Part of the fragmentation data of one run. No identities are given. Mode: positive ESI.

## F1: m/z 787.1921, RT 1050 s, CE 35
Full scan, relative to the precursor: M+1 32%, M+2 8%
mz	relative abundance
287.143	42.5
463.038	100.0
559.251	4.5
624.981	17.8

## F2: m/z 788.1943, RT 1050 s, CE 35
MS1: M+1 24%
mz	relative abundance
287.190	25.0
288.129	14.6
329.112	9.2
388.168	6.6
407.499	7.8
463.219	62.7
464.205	100.0
601.869	7.7
625.895	10.6
769.796	10.5

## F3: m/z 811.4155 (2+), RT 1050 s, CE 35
mz	relative abundance
665.815	6.2
680.076	36.1
680.964	7.9
722.347	5.9
736.596	100.0
737.658	15.9
788.121	12.4
1164.602	14.9
1165.577	8.4
1221.540	6.7

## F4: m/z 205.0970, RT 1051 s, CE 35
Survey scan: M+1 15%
mz	relative abundance
188.034	100.0

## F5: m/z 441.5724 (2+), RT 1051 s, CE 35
mz	relative abundance
213.217	19.2
312.340	15.4
367.036	17.0
394.761	36.4
396.007	11.6
396.934	20.8
423.148	100.0
424.150	8.6
425.233	10.5
426.822	79.5

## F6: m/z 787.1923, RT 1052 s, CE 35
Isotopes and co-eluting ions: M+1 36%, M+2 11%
mz	relative abundance
287.107	33.3
463.136	100.0
511.079	2.6
589.282	3.2
624.263	2.8
624.992	9.8
664.560	2.3

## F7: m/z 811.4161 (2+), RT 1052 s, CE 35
mz	relative abundance
666.044	12.2
680.094	50.9
722.739	12.8
736.614	100.0
737.504	22.5
787.872	10.6
788.608	13.9
793.105	8.0
1164.550	20.1
1165.528	11.1

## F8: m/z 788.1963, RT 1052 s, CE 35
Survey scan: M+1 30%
mz	relative abundance
287.194	53.5
287.950	28.1
463.082	100.0
464.027	74.6
657.854	23.6
709.824	35.9
710.531	21.6
743.373	22.2
756.468	36.5
772.262	28.4

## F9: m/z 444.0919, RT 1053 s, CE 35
mz	relative abundance
219.172	20.4
251.037	5.6
314.871	19.2
348.101	100.0
380.052	45.5

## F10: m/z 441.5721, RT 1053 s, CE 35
mz	relative abundance
213.133	55.6
385.206	14.7
395.104	25.4
397.126	21.3
398.019	15.3
403.890	12.8
423.169	100.0
425.067	20.8
426.438	35.5
427.150	41.1

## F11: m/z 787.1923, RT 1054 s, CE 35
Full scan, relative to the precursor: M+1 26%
mz	relative abundance
287.000	40.5
445.183	3.8
463.146	100.0
607.133	7.7
611.033	4.4
625.069	9.8
663.244	3.8
676.155	3.5
698.862	4.0
723.410	5.5

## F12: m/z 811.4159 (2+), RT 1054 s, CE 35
mz	relative abundance
666.615	7.8
680.086	47.4
681.017	12.1
723.133	7.3
736.611	100.0
737.481	19.4
788.138	17.4
1164.581	18.6
1165.606	9.5
1221.568	7.0

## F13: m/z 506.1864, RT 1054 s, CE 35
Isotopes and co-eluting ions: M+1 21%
mz	relative abundance
147.097	7.0
162.880	5.2
165.147	7.7
271.096	6.0
288.879	8.3
308.974	4.7
324.904	100.0
326.652	8.4
342.084	7.0
488.065	6.4

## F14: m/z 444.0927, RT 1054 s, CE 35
mz	relative abundance
179.194	2.0
219.165	21.6
251.177	6.4
314.905	21.3
348.104	100.0
380.020	42.0

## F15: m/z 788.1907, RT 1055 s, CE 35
mz	relative abundance
287.123	31.3
288.143	58.8
463.075	93.4
464.136	100.0
487.301	16.7
607.665	31.6
616.111	25.9
624.123	30.9
726.250	12.4
769.539	53.4

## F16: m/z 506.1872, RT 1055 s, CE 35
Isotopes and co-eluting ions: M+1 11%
mz	relative abundance
147.137	8.2
163.025	10.1
165.035	17.1
288.872	12.2
308.075	5.4
308.848	9.7
325.088	100.0
326.852	11.2
342.040	12.9
488.273	7.5

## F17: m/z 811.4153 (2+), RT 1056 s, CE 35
mz	relative abundance
679.868	29.9
680.509	24.3
723.040	8.2
736.570	100.0
737.463	18.2
788.072	17.4
793.218	8.0
1164.555	16.0
1165.567	10.6
1221.566	7.5

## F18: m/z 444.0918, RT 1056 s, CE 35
mz	relative abundance
219.167	23.1
251.084	7.6
315.016	23.4
348.063	100.0
380.018	43.7

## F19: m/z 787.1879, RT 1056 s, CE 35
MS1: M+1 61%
mz	relative abundance
287.312	45.7
463.184	100.0
573.170	12.7
603.335	13.9
625.387	10.4
725.081	18.7
732.635	42.7
734.454	13.3
736.938	10.0
768.438	26.0

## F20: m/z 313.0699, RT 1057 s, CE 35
mz	relative abundance
211.123	20.9
246.943	53.3
249.143	31.9
271.052	28.4
271.966	19.5
284.180	21.8
285.058	100.0
295.152	78.3
297.086	75.3
297.980	20.4

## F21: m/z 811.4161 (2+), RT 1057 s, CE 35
mz	relative abundance
666.108	22.4
679.816	41.3
680.501	43.8
722.656	18.6
736.306	76.8
737.075	100.0
788.147	26.9
793.171	12.4
1164.567	24.7
1165.588	15.7

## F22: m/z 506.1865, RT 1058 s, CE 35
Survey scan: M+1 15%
mz	relative abundance
147.121	8.1
162.910	4.4
165.120	6.2
288.818	5.4
307.994	6.5
308.983	8.0
324.341	11.5
325.070	100.0
342.120	9.2
488.178	5.8

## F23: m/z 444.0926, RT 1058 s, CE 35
mz	relative abundance
219.070	20.5
251.127	5.4
314.937	19.1
348.149	100.0
380.072	36.4

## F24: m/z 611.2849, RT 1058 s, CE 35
mz	relative abundance
195.086	12.9
397.236	42.1
398.274	93.9
399.199	15.6
436.181	8.8
437.148	12.0
448.160	41.7
449.190	100.0
450.239	16.9
578.264	31.9

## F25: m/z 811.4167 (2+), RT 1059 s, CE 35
mz	relative abundance
666.045	11.4
679.815	24.2
680.488	27.2
722.690	13.5
736.547	100.0
737.521	19.6
787.857	11.7
788.651	12.1
1164.564	18.5
1165.536	10.5

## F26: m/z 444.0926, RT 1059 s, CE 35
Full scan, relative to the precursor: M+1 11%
mz	relative abundance
219.142	15.0
251.110	4.5
315.051	15.6
348.118	100.0
380.048	24.0

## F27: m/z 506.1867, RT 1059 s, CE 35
mz	relative abundance
165.026	32.8
270.865	11.1
307.976	18.4
308.807	11.0
325.147	100.0
343.972	11.9
377.976	12.5
461.283	11.0
488.258	34.1
491.218	12.1

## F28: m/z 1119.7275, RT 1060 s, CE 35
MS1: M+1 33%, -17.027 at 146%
mz	relative abundance
485.643	100.0
1101.313	58.7

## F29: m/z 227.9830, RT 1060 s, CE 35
mz	relative abundance
88.114	6.9
102.047	11.0
165.179	13.0
166.116	14.8
181.941	14.3
186.976	100.0
199.979	9.1
209.148	27.5
210.045	38.7
211.078	15.9

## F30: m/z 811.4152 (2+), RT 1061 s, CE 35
mz	relative abundance
666.098	13.7
680.091	42.5
681.042	9.9
723.064	7.5
736.591	100.0
737.504	22.2
788.160	20.4
1065.499	7.6
1164.524	15.2
1165.518	9.4

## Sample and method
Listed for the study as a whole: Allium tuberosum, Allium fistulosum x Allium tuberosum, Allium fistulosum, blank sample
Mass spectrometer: LTQ-FT (Thermo Fisher Scientific)
Sample: organism: Allium fistulosum; cultivar: Nissatonegi; tissue: leaf
Dataset: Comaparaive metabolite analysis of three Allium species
